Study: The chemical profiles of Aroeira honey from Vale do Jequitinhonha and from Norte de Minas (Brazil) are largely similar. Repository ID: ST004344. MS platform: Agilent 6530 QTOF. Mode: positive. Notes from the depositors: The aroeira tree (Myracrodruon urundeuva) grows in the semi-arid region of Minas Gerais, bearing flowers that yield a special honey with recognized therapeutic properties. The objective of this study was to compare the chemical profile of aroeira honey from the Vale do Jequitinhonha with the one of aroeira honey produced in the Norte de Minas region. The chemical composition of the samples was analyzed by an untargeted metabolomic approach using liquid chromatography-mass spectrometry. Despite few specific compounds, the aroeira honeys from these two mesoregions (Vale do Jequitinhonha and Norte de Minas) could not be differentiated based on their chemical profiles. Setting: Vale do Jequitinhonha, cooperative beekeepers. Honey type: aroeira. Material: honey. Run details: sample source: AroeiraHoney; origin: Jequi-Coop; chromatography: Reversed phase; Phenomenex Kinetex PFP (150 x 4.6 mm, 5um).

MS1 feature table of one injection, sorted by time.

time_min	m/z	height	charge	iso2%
6.64	367.097	2.6e3	-	-
6.64	467.089	1.5e3	-	-
6.64	546.147	1.5e3	-	-
6.64	392.095	1.4e3	-	-
6.64	381.051	1.0e3	-	-
6.64	626.112	1.0e3	-	-
6.64	220.006	9.6e2	-	-
6.65	365.107	2.5e3	-	-
6.65	121.029	2.0e3	-	-
6.65	339.107	1.8e3	-	-
6.65	293.175	1.2e3	-	-
6.65	317.983	1.2e3	-	-
6.65	135.044	1.1e3	-	-
6.65	198.090	9.6e2	-	-
6.67	299.114	1.7e3	-	-
6.67	266.129	1.2e3	-	-
6.67	120.908	1.1e3	-	-
6.68	342.108	1.2e3	-	-
6.69	534.156	1.1e3	-	-
6.69	279.158	1.0e3	-	-
6.69	321.138	2.1e3	-	-
6.71	234.149	9.7e2	-	-
6.72	366.214	1.5e3	-	-
6.72	236.152	1.1e3	-	-
6.72	134.943	9.7e2	-	-
6.73	242.100	3.9e3	-	-
6.73	401.192	1.2e3	-	-
6.73	184.098	1.1e3	-	-
6.74	220.118	3.4e3	-	-
6.75	232.135	3.5e3	-	-
6.75	529.204	1.1e3	-	-
6.76	138.964	1.6e3	-	-
6.76	143.061	9.9e2	-	-
6.77	393.202	1.2e3	1	-
6.77	250.165	9.8e2	-	-
6.79	446.201	2.2e3	-	-
6.79	382.147	1.1e3	-	-
6.80	283.120	1.9e3	-	-
6.80	234.151	1.4e3	-	-
6.80	441.806	1.3e3	-	-
